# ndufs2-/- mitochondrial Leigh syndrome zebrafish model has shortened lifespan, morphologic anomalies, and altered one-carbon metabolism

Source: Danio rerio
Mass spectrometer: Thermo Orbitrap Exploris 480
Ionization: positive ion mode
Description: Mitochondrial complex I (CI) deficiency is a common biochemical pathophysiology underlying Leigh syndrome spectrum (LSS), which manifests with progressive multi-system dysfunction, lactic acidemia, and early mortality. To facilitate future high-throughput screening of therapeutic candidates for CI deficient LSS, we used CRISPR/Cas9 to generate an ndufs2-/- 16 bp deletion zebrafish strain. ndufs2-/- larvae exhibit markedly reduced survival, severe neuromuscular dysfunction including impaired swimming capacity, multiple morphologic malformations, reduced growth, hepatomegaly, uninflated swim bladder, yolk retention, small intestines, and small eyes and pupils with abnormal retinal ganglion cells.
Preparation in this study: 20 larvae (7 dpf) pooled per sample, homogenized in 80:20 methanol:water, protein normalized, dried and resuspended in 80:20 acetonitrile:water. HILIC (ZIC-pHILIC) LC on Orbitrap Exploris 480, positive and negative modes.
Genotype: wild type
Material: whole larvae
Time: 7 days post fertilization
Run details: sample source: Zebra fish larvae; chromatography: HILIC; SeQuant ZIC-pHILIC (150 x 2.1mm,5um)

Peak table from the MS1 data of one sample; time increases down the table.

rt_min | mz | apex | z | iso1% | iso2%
7.21 | 259.114 | 7.3e4 | - | - | -
7.23 | 268.133 | 4.4e5 | - | - | -
7.23 | 317.219 | 2.9e5 | - | - | -
7.23 | 610.304 | 2.5e5 | 2 | 59 | -
7.23 | 254.093 | 2.4e5 | - | - | -
7.23 | 298.097 | 2.3e5 | - | - | -
7.23 | 502.786 | 1.9e5 | - | - | -
7.23 | 162.043 | 1.9e5 | - | - | -
7.23 | 666.013 | 1.7e5 | - | - | -
7.23 | 350.102 | 1.6e5 | - | - | -
7.23 | 589.090 | 1.6e5 | - | - | -
7.23 | 236.082 | 1.5e5 | - | - | -
7.23 | 270.149 | 1.5e5 | - | - | -
7.23 | 263.074 | 1.5e5 | - | - | -
7.23 | 147.023 | 1.5e5 | - | - | -
7.23 | 136.062 | 1.2e5 | - | - | -
7.23 | 361.220 | 9.8e4 | - | - | -
7.23 | 667.856 | 9.6e4 | - | - | -
7.23 | 188.035 | 7.2e4 | - | - | -
7.23 | 822.394 | 6.7e4 | - | - | -
7.26 | 132.066 | 8.5e5 | - | - | -
7.26 | 150.113 | 3.2e5 | - | - | -
7.26 | 330.001 | 2.8e5 | - | - | -
7.26 | 210.134 | 2.7e5 | - | - | -
7.26 | 310.131 | 1.9e5 | - | - | -
7.26 | 421.105 | 1.9e5 | - | - | -
7.26 | 405.131 | 1.8e5 | - | - | -
7.26 | 808.147 | 1.7e5 | - | - | -
7.26 | 230.248 | 8.9e4 | - | - | -
7.26 | 631.342 | 8.5e4 | - | - | -
7.28 | 251.141 | 1.2e6 | 1 | 16 | -
7.28 | 213.099 | 2.5e5 | - | - | -
7.28 | 208.170 | 1.9e5 | - | - | -
7.28 | 274.275 | 1.1e5 | - | - | -
7.28 | 1008.001 | 8.4e4 | - | - | -
7.31 | 156.041 | 3.7e5 | - | - | -
7.31 | 250.145 | 3.6e5 | - | - | -
7.31 | 303.167 | 3.4e5 | - | - | -
7.31 | 283.069 | 3.3e5 | - | - | -
7.31 | 333.170 | 1.8e5 | - | - | -
7.31 | 775.397 | 1.5e5 | 2 | 73 | -
7.31 | 148.114 | 9.5e4 | - | - | -
7.33 | 267.096 | 7.7e5 | - | - | -
7.33 | 204.072 | 5.2e5 | - | - | -
7.33 | 176.041 | 4.5e5 | - | - | -
7.33 | 192.015 | 4.5e5 | - | - | -
7.33 | 807.574 | 1.6e5 | - | - | -
7.35 | 246.111 | 1.1e6 | - | - | -
7.35 | 376.183 | 1.1e6 | - | - | -
7.35 | 245.117 | 8.5e5 | - | - | -
7.35 | 230.090 | 6.1e5 | - | - | -
7.35 | 245.107 | 5.7e5 | - | - | -
7.35 | 343.165 | 3.0e5 | - | - | -
7.35 | 172.031 | 2.9e5 | - | - | -
7.35 | 374.174 | 2.6e5 | - | - | -
7.35 | 186.100 | 2.2e5 | - | - | -
7.35 | 220.050 | 1.6e5 | - | - | -
7.35 | 186.034 | 1.1e5 | - | - | -
7.38 | 123.078 | 1.1e6 | - | - | -
7.38 | 285.129 | 1.0e6 | - | - | -
7.38 | 105.074 | 5.5e5 | - | - | -
7.38 | 809.407 | 4.3e5 | - | - | -
7.38 | 825.381 | 3.5e5 | - | - | -
7.38 | 179.064 | 2.2e5 | - | - | -
7.38 | 449.200 | 1.7e5 | - | - | -
7.38 | 275.124 | 1.4e5 | - | - | -
7.40 | 787.425 | 8.5e5 | - | - | -
7.40 | 656.355 | 8.3e5 | - | - | -
7.40 | 249.156 | 7.6e5 | - | - | -
7.40 | 416.198 | 4.8e5 | - | - | -
7.40 | 226.776 | 4.6e5 | - | - | -
7.40 | 1049.565 | 3.6e5 | - | - | -
7.40 | 87.079 | 3.1e5 | - | - | -
7.40 | 947.964 | 1.5e5 | - | - | -
7.42 | 136.048 | 1.3e6 | - | - | -
7.42 | 955.454 | 3.5e5 | - | - | -
7.42 | 526.283 | 3.0e5 | - | - | -
7.42 | 547.268 | 2.7e5 | - | - | -
7.42 | 174.076 | 2.5e5 | - | - | -
7.42 | 233.167 | 2.2e5 | - | - | -
7.42 | 84.081 | 1.6e5 | - | - | -
7.42 | 890.419 | 1.3e5 | - | - | -
7.45 | 122.079 | 1.4e6 | - | - | -
7.45 | 148.078 | 9.2e5 | - | - | -
7.45 | 88.087 | 6.3e5 | - | - | -
7.45 | 262.129 | 6.1e5 | - | - | -
7.45 | 227.103 | 5.2e5 | - | - | -
7.45 | 245.108 | 4.9e5 | - | - | -
7.45 | 191.103 | 4.6e5 | - | - | -
7.45 | 1086.524 | 3.8e5 | - | - | -
7.45 | 651.319 | 3.4e5 | - | - | -
7.45 | 171.036 | 2.3e5 | - | - | -
7.45 | 128.071 | 2.0e5 | - | - | -
7.45 | 563.242 | 1.3e5 | - | - | -
7.47 | 241.130 | 8.5e5 | - | - | -
7.47 | 247.058 | 8.5e5 | - | - | -
7.47 | 226.777 | 4.2e5 | - | - | -
7.47 | 147.081 | 3.2e5 | - | - | -
7.47 | 230.096 | 3.1e5 | - | - | -
7.47 | 515.214 | 3.0e5 | - | - | -
7.47 | 182.048 | 2.8e5 | - | - | -
7.47 | 115.050 | 2.5e5 | - | - | -
7.47 | 432.173 | 2.2e5 | - | - | -
7.47 | 834.602 | 1.9e5 | - | - | -
7.47 | 210.054 | 1.6e5 | - | - | -
7.50 | 158.097 | 2.6e5 | - | - | -
7.52 | 102.055 | 8.4e5 | - | - | -
7.52 | 296.066 | 7.5e5 | - | - | -
7.52 | 184.074 | 3.3e5 | - | - | -
7.52 | 95.060 | 2.4e5 | - | - | -
7.52 | 334.131 | 2.3e5 | - | - | -
7.54 | 1061.059 | 5.4e5 | - | - | -
7.54 | 369.062 | 5.2e5 | - | - | -
7.54 | 498.136 | 2.8e5 | - | - | -
7.54 | 368.064 | 2.4e5 | - | - | -
7.54 | 307.111 | 2.4e5 | - | - | -
7.54 | 152.082 | 2.3e5 | - | - | -
7.54 | 195.123 | 2.0e5 | - | - | -
7.54 | 287.147 | 1.8e5 | - | - | -
7.57 | 178.059 | 1.4e6 | 1 | 6 | -
7.57 | 367.066 | 1.3e6 | - | - | -
7.57 | 157.074 | 9.6e5 | - | - | -
7.57 | 187.060 | 7.5e5 | - | - | -
7.57 | 810.396 | 4.9e5 | 2 | 71 | -
7.57 | 248.113 | 4.0e5 | - | - | -
7.57 | 202.034 | 3.9e5 | - | - | -
7.57 | 129.066 | 3.6e5 | - | - | -
7.57 | 194.033 | 3.5e5 | - | - | -
7.57 | 217.130 | 3.2e5 | - | - | -
7.57 | 417.121 | 3.0e5 | - | - | -
7.57 | 111.055 | 2.7e5 | - | - | -
7.57 | 877.425 | 2.3e5 | - | - | -
7.57 | 97.040 | 2.2e5 | - | - | -
7.59 | 116.107 | 1.2e6 | - | - | -
7.59 | 940.469 | 8.6e5 | 2 | 123 | -
7.59 | 276.192 | 5.1e5 | - | - | -
7.59 | 305.135 | 3.9e5 | - | - | -
7.59 | 157.050 | 3.8e5 | - | - | -
7.59 | 185.960 | 3.2e5 | - | - | -
7.59 | 136.022 | 2.0e5 | - | - | -
7.59 | 136.112 | 1.4e5 | - | - | -
7.59 | 191.103 | 1.3e5 | - | - | -
7.61 | 206.066 | 8.5e5 | - | - | -
7.61 | 276.085 | 6.9e5 | - | - | -
7.61 | 132.067 | 6.5e5 | - | - | -
7.61 | 1061.561 | 5.6e5 | 2 | 74 | -
7.61 | 316.157 | 4.0e5 | - | - | -
7.61 | 627.315 | 3.7e5 | - | - | -
7.61 | 215.070 | 3.3e5 | - | - | -
7.61 | 337.012 | 2.6e5 | - | - | -
7.61 | 214.130 | 2.0e5 | - | - | -
7.61 | 106.114 | 2.0e5 | - | - | -
7.61 | 170.093 | 1.9e5 | - | - | -
7.61 | 108.056 | 1.9e5 | - | - | -
7.61 | 779.132 | 1.8e5 | - | - | -
7.61 | 170.165 | 1.4e5 | - | - | -
7.64 | 622.141 | 8.2e5 | - | - | -
7.64 | 531.122 | 4.3e5 | - | - | -
7.64 | 872.170 | 3.4e5 | - | - | -
7.64 | 160.108 | 2.7e5 | - | - | -
7.64 | 656.136 | 2.1e5 | - | - | -
7.64 | 882.166 | 2.1e5 | - | - | -
7.64 | 624.136 | 1.8e5 | - | - | -
7.64 | 1150.119 | 1.7e5 | - | - | -
7.64 | 112.112 | 1.4e5 | - | - | -
7.64 | 339.007 | 1.1e5 | - | - | -
7.66 | 148.004 | 1.3e6 | - | - | -
7.66 | 235.042 | 1.1e6 | - | - | -
7.66 | 485.072 | 7.8e5 | - | - | -
7.66 | 610.086 | 6.7e5 | - | - | -
7.66 | 497.126 | 6.3e5 | - | - | -
7.66 | 163.978 | 5.0e5 | - | - | -
7.66 | 507.121 | 5.0e5 | - | - | -
7.66 | 518.093 | 4.0e5 | - | - | -
7.66 | 735.101 | 4.0e5 | - | - | -
7.66 | 92.017 | 4.0e5 | - | - | -
7.66 | 860.116 | 4.0e5 | - | - | -
7.66 | 747.155 | 3.8e5 | - | - | -
7.66 | 878.107 | 3.8e5 | - | - | -
7.66 | 302.135 | 3.5e5 | - | - | -
7.66 | 997.185 | 3.0e5 | - | - | -
7.66 | 985.131 | 2.7e5 | - | - | -
7.66 | 148.114 | 2.3e5 | - | - | -
7.66 | 757.151 | 2.2e5 | - | - | -
7.66 | 525.045 | 2.1e5 | - | - | -
7.66 | 400.030 | 1.9e5 | - | - | -
7.66 | 398.021 | 1.7e5 | - | - | -
7.66 | 612.082 | 1.5e5 | - | - | -
7.66 | 260.172 | 1.4e5 | - | - | -
7.66 | 1149.124 | 1.4e5 | - | - | -
7.66 | 1132.197 | 1.2e5 | - | - | -
7.66 | 1126.141 | 1.1e5 | - | - | -
7.69 | 876.111 | 1.1e6 | - | - | -
7.69 | 523.049 | 8.9e5 | - | - | -
7.69 | 108.012 | 8.3e5 | - | - | -
7.69 | 167.049 | 7.3e5 | - | - | -
7.69 | 292.103 | 7.3e5 | - | - | -
7.69 | 398.034 | 7.2e5 | - | - | -
7.69 | 1143.168 | 7.0e5 | - | - | -
7.69 | 127.019 | 5.7e5 | - | - | -
7.69 | 628.077 | 5.5e5 | - | - | -
7.69 | 1001.126 | 4.8e5 | - | - | -
7.69 | 1018.153 | 4.7e5 | - | - | -
7.69 | 753.092 | 4.4e5 | - | - | -
7.69 | 627.649 | 4.3e5 | - | - | -
7.69 | 378.048 | 3.7e5 | - | - | -
7.69 | 252.036 | 3.4e5 | - | - | -
7.69 | 1145.164 | 3.3e5 | - | - | -
7.69 | 876.422 | 2.5e5 | 2 | 97 | -
7.69 | 632.136 | 2.5e5 | - | - | -
7.69 | 414.008 | 1.7e5 | - | - | -
7.69 | 906.166 | 1.5e5 | - | - | -
7.69 | 280.097 | 9.5e4 | - | - | -
7.71 | 133.074 | 1.1e6 | - | - | -
7.71 | 185.059 | 3.8e5 | - | - | -
7.71 | 1039.082 | 2.8e5 | - | - | -
7.71 | 1002.977 | 9.4e4 | - | - | -
7.73 | 897.166 | 7.7e5 | - | - | -
7.73 | 707.708 | 6.9e5 | 3 | 127 | -
7.73 | 1022.181 | 6.1e5 | - | - | -
7.73 | 105.104 | 5.5e5 | - | - | -
7.73 | 539.022 | 4.5e5 | - | - | -
7.73 | 1023.108 | 4.4e5 | 1 | 41 | -
7.73 | 1147.195 | 3.8e5 | - | - | -
7.73 | 1148.123 | 2.8e5 | - | - | -
7.73 | 1164.097 | 1.5e5 | - | - | -
7.76 | 647.136 | 1.0e6 | - | - | -
7.76 | 772.151 | 9.2e5 | - | - | -
7.76 | 189.124 | 6.1e5 | - | - | -
7.76 | 171.077 | 5.9e5 | - | - | -
7.76 | 265.086 | 3.3e5 | - | - | -
7.76 | 161.092 | 3.1e5 | - | - | -
7.76 | 524.117 | 2.9e5 | - | - | -
7.76 | 660.809 | 2.9e5 | 2 | 66 | -
7.76 | 332.096 | 2.4e5 | - | - | -
7.76 | 208.170 | 2.2e5 | - | - | -
7.76 | 190.083 | 1.0e5 | - | - | -
7.76 | 300.202 | 7.8e4 | - | - | -
7.78 | 385.727 | 5.9e5 | - | - | -
7.78 | 524.058 | 4.7e5 | - | - | -
7.78 | 794.133 | 3.0e5 | - | - | -
7.78 | 131.047 | 2.4e5 | - | - | -
7.78 | 424.220 | 2.3e5 | - | - | -
7.78 | 811.034 | 2.1e5 | - | - | -
7.78 | 1164.177 | 1.6e5 | - | - | -
7.81 | 914.147 | 6.3e5 | 1 | 20 | -
7.81 | 1039.162 | 3.0e5 | - | - | -
7.81 | 294.061 | 2.3e5 | - | - | -
7.81 | 293.146 | 2.0e5 | - | - | -
7.81 | 576.299 | 1.8e5 | - | - | -
7.81 | 420.016 | 1.7e5 | - | - | -
7.81 | 419.088 | 1.5e5 | - | - | -
7.81 | 1198.906 | 1.4e5 | - | - | -
7.81 | 152.032 | 1.3e5 | - | - | -
7.81 | 146.118 | 1.3e5 | - | - | -
7.81 | 389.133 | 1.3e5 | - | - | -
7.81 | 208.047 | 1.2e5 | - | - | -
7.81 | 275.161 | 1.0e5 | - | - | -
7.83 | 789.132 | 6.0e5 | 1 | 30 | -
7.83 | 428.037 | 5.8e5 | - | - | -
7.83 | 176.140 | 4.9e5 | - | - | -
7.83 | 971.991 | 4.7e5 | 2 | 110 | -
7.83 | 170.058 | 3.8e5 | - | - | -
7.83 | 233.114 | 3.0e5 | - | - | -
7.83 | 936.129 | 2.5e5 | - | - | -
7.83 | 175.108 | 2.3e5 | - | - | -
7.83 | 795.187 | 1.7e5 | - | - | -
7.83 | 187.031 | 1.3e5 | - | - | -
7.83 | 82.065 | 1.2e5 | - | - | -
7.83 | 685.203 | 1.1e5 | - | - | -
7.83 | 537.794 | 9.5e4 | - | - | -
7.85 | 542.069 | 1.4e6 | 1 | 18 | -
7.85 | 185.033 | 1.4e6 | - | - | -
7.85 | 524.058 | 8.9e5 | - | - | -
7.85 | 702.073 | 7.7e5 | 1 | 33 | -
7.85 | 811.114 | 6.3e5 | - | - | -
7.85 | 930.422 | 4.7e5 | 2 | 149 | -
7.85 | 580.025 | 3.0e5 | - | - | -
7.85 | 168.044 | 2.6e5 | - | - | -
7.85 | 105.068 | 2.3e5 | - | - | -
7.85 | 272.018 | 1.7e5 | - | - | -
7.85 | 849.070 | 1.7e5 | - | - | -
7.85 | 827.088 | 1.5e5 | - | - | -
7.85 | 958.111 | 1.5e5 | - | - | -
7.85 | 836.398 | 1.4e5 | - | - | -
7.85 | 589.295 | 1.4e5 | - | - | -
7.85 | 315.116 | 1.4e5 | - | - | -
7.85 | 151.048 | 1.3e5 | - | - | -
7.85 | 825.897 | 1.2e5 | 2 | 125 | -
7.85 | 137.046 | 1.1e5 | - | - | -
7.85 | 188.092 | 1.1e5 | - | - | -
7.85 | 173.092 | 1.0e5 | - | - | -
7.85 | 789.621 | 9.7e4 | - | - | -
7.85 | 333.087 | 9.6e4 | - | - | -
7.85 | 200.184 | 8.7e4 | - | - | -
7.88 | 264.119 | 9.2e5 | 1 | 10 | -
7.88 | 152.049 | 8.9e5 | - | - | -
7.88 | 361.184 | 7.5e5 | 1 | 17 | -
7.88 | 564.051 | 7.4e5 | 1 | 22 | -
7.88 | 229.119 | 3.9e5 | - | - | -
7.88 | 386.228 | 1.9e5 | - | - | -
7.88 | 359.204 | 1.6e5 | - | - | -
7.88 | 707.331 | 1.5e5 | - | - | -
7.88 | 207.015 | 1.4e5 | - | - | -
7.88 | 145.097 | 1.3e5 | - | - | -
7.88 | 534.289 | 1.3e5 | - | - | -
7.88 | 395.719 | 1.2e5 | - | - | -
7.88 | 437.238 | 1.1e5 | - | - | -
7.90 | 586.033 | 2.4e5 | - | - | -
7.90 | 332.562 | 1.2e5 | - | - | -
7.90 | 214.253 | 9.5e4 | - | - | -
7.90 | 100.076 | 8.0e4 | - | - | -
7.90 | 344.228 | 7.3e4 | - | - | -
7.92 | 185.033 | 1.4e6 | - | - | -
7.92 | 461.247 | 5.6e5 | 1 | 21 | -
7.92 | 413.124 | 4.6e5 | 1 | 25 | -
7.92 | 116.034 | 4.0e5 | - | - | -
7.92 | 196.047 | 3.3e5 | - | - | -
7.92 | 203.114 | 2.3e5 | - | - | -
7.92 | 505.262 | 1.6e5 | - | - | -
7.92 | 276.156 | 1.5e5 | - | - | -
7.92 | 392.113 | 1.4e5 | - | - | -
7.92 | 102.091 | 1.1e5 | - | - | -
7.92 | 316.056 | 1.1e5 | - | - | -
7.95 | 87.055 | 7.1e5 | - | - | -
7.95 | 169.986 | 4.6e5 | - | - | -
7.95 | 365.106 | 4.6e5 | - | - | -
7.95 | 155.043 | 4.3e5 | - | - | -
7.95 | 568.186 | 3.5e5 | - | - | -
7.95 | 191.041 | 3.4e5 | - | - | -
7.95 | 374.131 | 3.0e5 | - | - | -
7.95 | 185.960 | 2.9e5 | - | - | -
7.95 | 833.096 | 2.4e5 | - | - | -
7.95 | 192.999 | 2.0e5 | - | - | -
7.95 | 381.080 | 2.0e5 | - | - | -
7.95 | 708.081 | 1.8e5 | - | - | -
7.95 | 234.003 | 1.7e5 | - | - | -
7.95 | 134.058 | 1.6e5 | - | - | -
7.95 | 389.179 | 1.5e5 | - | - | -
7.95 | 1198.238 | 1.3e5 | - | - | -
7.95 | 973.496 | 1.3e5 | - | - | -
7.95 | 201.934 | 9.9e4 | - | - | -
7.95 | 313.144 | 9.6e4 | - | - | -
7.97 | 473.121 | 9.4e5 | 1 | 21 | -
7.97 | 118.061 | 9.0e5 | - | - | -
7.97 | 642.850 | 5.7e5 | 2 | 59 | -
7.97 | 177.025 | 4.1e5 | - | - | -
7.97 | 272.172 | 3.9e5 | - | - | -
7.97 | 344.066 | 3.1e5 | - | - | -
7.97 | 195.123 | 2.4e5 | - | - | -
7.97 | 250.051 | 2.4e5 | - | - | -
7.97 | 146.165 | 2.3e5 | - | - | -
7.97 | 218.029 | 2.2e5 | - | - | -
7.97 | 495.102 | 2.2e5 | - | - | -
7.97 | 584.159 | 2.2e5 | - | - | -
7.97 | 944.937 | 2.0e5 | - | - | -
7.97 | 319.198 | 1.9e5 | - | - | -
7.97 | 171.017 | 1.9e5 | - | - | -
7.97 | 331.198 | 1.5e5 | - | - | -
7.97 | 769.307 | 1.3e5 | 2 | 70 | -
7.97 | 541.299 | 1.2e5 | - | - | -
7.97 | 358.209 | 1.1e5 | - | - | -
8.00 | 200.049 | 1.1e6 | 1 | 11 | -
8.00 | 251.070 | 3.5e5 | - | - | -
8.00 | 189.099 | 2.0e5 | - | - | -
8.00 | 310.177 | 1.8e5 | - | - | -
8.00 | 234.077 | 1.6e5 | - | - | -
8.00 | 178.121 | 1.6e5 | - | - | -
8.00 | 360.225 | 1.5e5 | - | - | -
8.00 | 391.194 | 1.4e5 | - | - | -
8.00 | 170.165 | 1.4e5 | - | - | -
8.00 | 177.087 | 1.2e5 | - | - | -
8.00 | 372.225 | 1.2e5 | - | - | -
8.00 | 201.072 | 1.1e5 | - | - | -
8.02 | 110.071 | 1.4e6 | - | - | -
8.02 | 810.134 | 7.7e5 | 1 | 30 | -
8.02 | 327.131 | 7.3e5 | 1 | 18 | -
8.02 | 163.072 | 5.1e5 | - | - | -
8.02 | 351.177 | 4.0e5 | - | - | -
8.02 | 352.056 | 3.7e5 | - | - | -
8.02 | 347.204 | 3.3e5 | - | - | -
8.02 | 370.053 | 2.2e5 | - | - | -
8.02 | 288.120 | 2.0e5 | - | - | -
8.02 | 203.062 | 1.8e5 | - | - | -
8.02 | 148.097 | 1.3e5 | - | - | -
8.02 | 1173.566 | 1.1e5 | - | - | -
8.02 | 185.038 | 1.1e5 | - | - | -
8.02 | 388.195 | 9.3e4 | - | - | -
8.02 | 437.136 | 7.8e4 | - | - | -
8.04 | 333.189 | 9.5e5 | 1 | 15 | -
8.04 | 266.124 | 9.5e5 | - | - | -
8.04 | 276.167 | 8.0e5 | - | - | -
8.04 | 268.133 | 6.7e5 | - | - | -
8.04 | 308.096 | 4.9e5 | - | - | -
8.04 | 688.115 | 4.7e5 | 1 | 25 | -
8.04 | 317.194 | 3.6e5 | - | - | -
8.04 | 361.173 | 3.5e5 | - | - | -
8.04 | 156.079 | 3.2e5 | - | - | -
8.04 | 649.106 | 2.7e5 | - | - | -
8.04 | 368.030 | 2.5e5 | - | - | -
